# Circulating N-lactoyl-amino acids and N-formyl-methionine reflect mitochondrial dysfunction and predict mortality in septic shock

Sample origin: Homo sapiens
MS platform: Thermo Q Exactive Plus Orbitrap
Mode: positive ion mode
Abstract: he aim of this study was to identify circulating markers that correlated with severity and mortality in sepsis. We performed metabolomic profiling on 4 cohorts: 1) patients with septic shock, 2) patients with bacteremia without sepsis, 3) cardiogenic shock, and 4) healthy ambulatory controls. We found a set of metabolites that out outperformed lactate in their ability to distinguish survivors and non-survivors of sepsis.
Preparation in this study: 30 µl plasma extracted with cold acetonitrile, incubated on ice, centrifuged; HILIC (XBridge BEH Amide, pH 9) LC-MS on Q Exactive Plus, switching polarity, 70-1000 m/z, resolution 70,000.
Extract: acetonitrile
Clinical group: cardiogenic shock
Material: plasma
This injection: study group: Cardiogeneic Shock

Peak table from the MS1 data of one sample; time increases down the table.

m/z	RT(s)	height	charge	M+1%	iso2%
213.123	318	2.5e5	-	-	-
267.120	318	2.5e5	-	-	-
359.046	318	2.4e5	-	-	-
194.102	318	1.4e5	-	-	-
235.079	318	1.2e5	-	-	-
255.145	318	9.1e4	-	-	-
263.089	318	8.6e4	-	-	-
227.139	318	8.1e4	-	-	-
146.060	318	4.0e4	-	-	-
329.005	318	4.0e4	-	-	-
114.092	320	1.2e6	1	6	-
442.207	320	1.1e6	1	20	-
213.000	320	9.1e5	-	-	-
245.150	320	6.1e5	1	11	-
88.076	320	6.0e5	-	-	-
194.118	320	5.5e5	-	-	-
381.028	320	4.8e5	-	-	-
307.026	320	2.7e5	-	-	-
202.069	320	2.4e5	-	-	-
313.047	320	2.0e5	-	-	-
549.056	320	1.6e5	-	-	-
125.071	320	1.6e5	-	-	-
184.058	320	1.4e5	-	-	-
349.073	320	1.3e5	-	-	-
224.095	320	1.1e5	-	-	-
289.072	320	1.0e5	-	-	-
254.026	320	1.0e5	-	-	-
176.092	320	9.5e4	-	-	-
355.093	320	9.3e4	-	-	-
101.071	320	8.7e4	-	-	-
507.067	320	6.9e4	-	-	-
226.155	320	5.9e4	-	-	-
315.087	320	4.7e4	-	-	-
173.129	320	4.5e4	-	-	-
97.076	320	4.4e4	-	-	-
117.066	321	9.1e5	-	-	-
74.097	321	7.4e5	-	-	-
119.073	321	7.2e5	-	-	-
93.065	321	5.4e5	-	-	-
531.182	321	4.4e5	-	-	-
403.010	321	2.9e5	-	-	-
75.055	321	2.5e5	-	-	-
99.055	321	1.7e5	-	-	-
104.992	321	1.2e5	-	-	-
407.076	321	1.0e5	-	-	-
230.187	321	7.8e4	-	-	-
170.093	321	7.7e4	-	-	-
175.144	321	6.7e4	-	-	-
89.071	321	5.7e4	-	-	-
73.076	321	5.7e4	-	-	-
177.087	321	5.4e4	-	-	-
245.107	322	7.0e5	-	-	-
159.077	322	6.1e5	-	-	-
131.082	322	4.2e5	-	-	-
228.974	322	3.6e5	-	-	-
200.128	322	3.1e5	-	-	-
129.066	322	3.1e5	-	-	-
144.982	322	2.3e5	-	-	-
160.108	322	2.2e5	-	-	-
249.037	322	2.2e5	-	-	-
273.108	322	1.9e5	-	-	-
446.136	322	1.3e5	-	-	-
378.139	322	1.2e5	-	-	-
221.025	322	1.0e5	-	-	-
76.076	322	6.6e4	-	-	-
124.039	322	5.7e4	-	-	-
143.082	323	1.2e6	1	7	-
375.099	323	2.1e5	-	-	-
218.043	323	7.4e4	-	-	-
146.118	325	7.7e5	-	-	-
119.925	325	5.7e5	-	-	-
176.128	325	3.3e5	-	-	-
78.956	325	2.5e5	-	-	-
244.948	325	2.4e5	-	-	-
282.904	325	2.2e5	-	-	-
212.956	325	7.3e4	-	-	-
200.068	326	3.9e5	-	-	-
120.966	326	3.8e5	-	-	-
376.788	326	3.8e5	-	-	-
198.053	326	3.1e5	-	-	-
476.744	326	2.0e5	-	-	-
414.744	326	1.9e5	-	-	-
370.754	326	1.4e5	-	-	-
574.721	326	1.1e5	-	-	-
668.737	327	6.2e5	-	-	-
766.713	327	4.0e5	-	-	-
256.982	327	3.3e5	-	-	-
263.003	327	2.7e5	-	-	-
138.932	327	2.4e5	-	-	-
169.961	327	1.8e5	-	-	-
214.084	327	1.7e5	-	-	-
476.763	327	1.3e5	-	-	-
276.908	327	9.3e4	-	-	-
304.061	327	8.6e4	-	-	-
486.838	328	1.1e6	1	14	54
374.809	328	1.0e6	-	-	-
318.879	328	9.7e5	-	-	-
414.897	328	9.6e5	-	-	-
472.786	328	8.8e5	-	-	-
630.782	328	7.4e5	-	-	-
